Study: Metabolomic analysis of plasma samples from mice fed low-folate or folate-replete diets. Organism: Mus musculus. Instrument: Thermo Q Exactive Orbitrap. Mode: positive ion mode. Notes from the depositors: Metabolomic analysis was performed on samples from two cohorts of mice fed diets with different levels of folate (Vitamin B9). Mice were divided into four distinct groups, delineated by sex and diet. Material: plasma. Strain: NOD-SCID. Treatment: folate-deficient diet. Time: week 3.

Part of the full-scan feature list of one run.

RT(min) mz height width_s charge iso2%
7.08 194.118 4.4e5 89 - -
7.08 286.692 2.2e5 26 - -
7.08 290.269 1.8e5 248 - -
7.08 911.687 1.4e5 11 - -
7.08 263.160 1.3e5 13 - -
7.08 378.085 1.0e5 7 - -
7.10 212.106 5.7e5 8 - -
7.10 84.081 5.5e5 13 - -
7.10 245.113 3.5e5 38 - -
7.10 257.074 2.5e5 14 - -
7.10 835.217 2.2e5 11 - -
7.10 87.399 2.2e5 7 - -
7.10 262.148 1.9e5 12 - -
7.10 118.080 1.5e5 11 - -
7.12 295.129 6.9e5 17 - -
7.12 118.081 2.3e5 14 - -
7.12 341.174 2.2e5 11 - -
7.12 878.437 1.6e5 14 - -
7.12 833.423 1.4e5 14 - -
7.12 257.186 1.2e5 12 - -
7.12 149.060 1.1e5 32 - -
7.14 188.092 5.9e5 34 - -
7.14 178.107 3.0e5 15 - -
7.14 871.276 2.3e5 25 - -
7.14 217.082 1.9e5 15 - -
7.14 179.154 1.9e5 13 - -
7.14 273.048 1.2e5 6 - -
7.14 217.107 1.2e5 15 - -
7.14 223.144 1.1e5 14 - -
7.14 212.060 1.0e5 11 - -
7.14 394.189 9.0e4 18 - -
7.16 283.126 1.8e5 13 - -
7.16 876.662 1.7e5 15 - -
7.16 873.849 1.7e5 6 - -
7.16 837.615 1.6e5 66 - -
7.16 212.078 1.4e5 32 - -
7.16 80.049 1.2e5 43 - -
7.16 212.128 1.0e5 12 - -
7.18 927.796 5.8e5 6 - -
7.18 162.050 4.1e5 15 - -
7.18 870.417 3.8e5 19 - -
7.18 876.771 3.4e5 13 - -
7.18 500.297 3.2e5 17 - -
7.18 910.433 2.9e5 15 2 -
7.18 262.091 2.8e5 13 - -
7.18 87.399 2.5e5 17 - -
7.18 118.052 2.1e5 14 - -
7.18 118.092 1.5e5 7 - -
7.18 296.132 1.3e5 10 - -
7.18 99.237 1.2e5 11 - -
7.18 170.085 1.0e5 8 - -
7.18 228.123 9.8e4 15 - -
7.20 733.254 3.6e5 15 1 -
7.20 927.907 3.3e5 7 - -
7.20 879.098 3.0e5 9 - -
7.20 854.841 1.6e5 11 - -
7.20 232.014 1.5e5 13 - -
7.20 290.207 1.5e5 13 - -
7.20 86.951 1.3e5 45 - -
7.20 196.064 1.3e5 14 - -
7.20 99.221 1.1e5 25 - -
7.20 800.615 1.1e5 7 - -
7.20 373.138 1.1e5 15 - -
7.20 768.656 1.1e5 24 - -
7.22 273.041 2.1e5 13 - -
7.22 96.081 1.7e5 18 - -
7.22 929.681 1.6e5 14 - -
7.22 356.218 1.6e5 15 - -
7.22 176.128 1.6e5 13 - -
7.22 90.066 1.3e5 63 - -
7.22 221.035 1.1e5 8 - -
7.22 904.588 1.1e5 5 - -
7.22 99.206 1.0e5 9 - -
7.22 773.586 1.0e5 17 - -
7.22 76.088 9.6e4 9 - -
7.22 90.177 7.3e4 15 - -
7.24 834.516 7.5e5 26 2 -
7.24 873.565 3.9e5 18 - -
7.24 349.731 3.3e5 14 - -
7.24 159.113 3.2e5 14 - -
7.24 212.176 2.9e5 44 - -
7.24 123.097 2.6e5 13 - -
7.24 877.107 2.5e5 8 - -
7.24 171.090 2.3e5 14 - -
7.24 768.907 2.2e5 21 - -
7.24 119.083 1.9e5 12 - -
7.24 304.175 1.7e5 15 - -
7.24 109.076 1.6e5 24 - -
7.24 429.281 1.3e5 17 - -
7.24 144.102 1.2e5 23 - -
7.24 787.662 9.8e4 10 - -
7.24 192.074 9.5e4 11 - -
7.26 872.992 7.5e5 18 - -
7.26 834.416 4.4e5 25 1 -
7.26 893.862 4.3e5 23 - -
7.26 910.683 3.6e5 25 2 -
7.26 118.090 3.0e5 14 - -
7.26 876.551 2.6e5 18 3 -
7.26 758.923 2.4e5 12 - -
7.26 401.239 1.9e5 27 - -
7.26 227.139 1.8e5 18 - -
7.26 186.160 1.7e5 91 - -
7.26 759.106 1.4e5 13 - -
7.26 87.511 1.1e5 42 - -
7.26 89.618 7.4e4 11 - -
7.28 834.817 7.7e5 25 - -
7.28 927.574 7.6e5 20 - -
7.28 926.905 4.3e5 12 - -
7.28 758.832 1.9e5 19 - -
7.28 118.053 1.3e5 10 - -
7.28 244.094 9.2e4 8 - -
7.28 192.131 8.5e4 18 - -
7.28 167.082 7.8e4 7 - -
7.28 208.155 7.6e4 13 - -
7.30 892.574 5.9e5 20 - -
7.30 781.628 4.4e5 11 - -
7.30 872.849 4.2e5 17 1 -
7.30 781.378 3.6e5 19 2 -
7.30 764.369 2.6e5 29 - -
7.30 782.005 2.1e5 17 - -
7.30 350.233 1.4e5 27 - -
7.30 896.002 1.1e5 13 - -
7.32 872.026 3.4e5 13 - -
7.32 835.117 2.8e5 32 - -
7.32 99.238 1.3e5 13 - -
7.32 99.222 1.3e5 33 - -
7.32 212.114 1.1e5 23 - -
7.32 838.627 8.8e4 24 - -
7.32 194.093 8.1e4 11 - -
7.34 306.081 6.5e5 14 - -
7.34 834.917 6.1e5 19 - -
7.34 781.252 4.1e5 8 2 -
7.34 175.071 3.2e5 11 - -
7.34 120.102 2.2e5 13 - -
7.34 878.440 2.2e5 6 - -
7.34 890.284 1.8e5 14 - -
7.34 304.103 1.4e5 10 - -
7.34 928.017 1.3e5 14 - -
7.34 99.206 1.2e5 5 - -
7.34 99.254 9.5e4 18 - -
7.34 260.160 9.1e4 19 - -
7.34 145.061 8.9e4 6 - -
7.36 127.050 3.2e5 11 - -
7.36 764.244 3.2e5 30 - -
7.36 878.929 2.2e5 17 - -
7.36 197.053 2.0e5 12 - -
7.36 763.869 1.8e5 17 - -
7.36 192.087 1.3e5 10 - -
7.36 278.123 1.2e5 17 - -
7.36 252.181 1.0e5 10 - -
7.36 964.028 9.6e4 13 - -
7.38 259.176 7.7e5 17 - -
7.38 116.065 4.3e5 8 - -
7.38 246.145 3.8e5 12 - -
7.38 158.045 2.1e5 14 - -
7.40 781.504 4.1e5 23 - -
7.40 155.010 2.8e5 12 - -
7.40 322.055 2.5e5 15 - -
7.40 886.715 1.8e5 17 - -
7.40 100.039 1.2e5 7 - -
7.42 288.192 7.4e5 20 - -
7.42 763.993 2.3e5 20 - -
7.42 828.549 1.0e5 33 - -
7.44 116.037 5.9e5 5 - -
7.44 876.995 2.1e5 25 - -
7.44 116.063 2.1e5 11 - -
7.44 217.118 1.9e5 25 - -
7.44 872.705 1.9e5 33 - -
7.44 177.087 1.6e5 11 - -
7.44 225.033 1.5e5 10 - -
7.44 963.471 1.2e5 7 - -
7.44 416.028 1.0e5 12 - -
7.46 117.068 5.6e5 12 - -
7.46 731.239 3.5e5 12 1 -
7.46 157.097 2.8e5 14 - -
7.46 876.662 2.7e5 19 - -
7.46 194.048 2.5e5 11 - -
7.46 986.246 2.3e5 10 - -
7.46 121.087 2.3e5 13 - -
7.46 967.251 1.9e5 15 - -
7.46 498.281 1.9e5 13 - -
7.46 969.476 1.7e5 10 - -
7.46 332.145 1.3e5 14 - -
7.46 107.632 1.2e5 8 - -
7.46 166.048 1.0e5 7 - -
7.46 231.134 1.0e5 19 - -
7.48 160.035 5.2e5 11 - -
7.48 194.102 4.2e5 13 - -
7.48 122.080 2.9e5 5 - -
7.48 122.088 2.5e5 14 - -
7.48 966.912 2.3e5 6 - -
7.48 221.017 2.2e5 12 - -
7.48 834.314 2.0e5 6 - -
7.48 371.122 1.7e5 12 - -
7.48 737.252 1.4e5 6 - -
7.48 260.180 1.1e5 15 - -
7.50 764.494 2.3e5 21 - -
7.50 986.118 1.6e5 8 - -
7.50 107.607 1.5e5 17 - -
7.52 116.067 7.1e5 11 - -
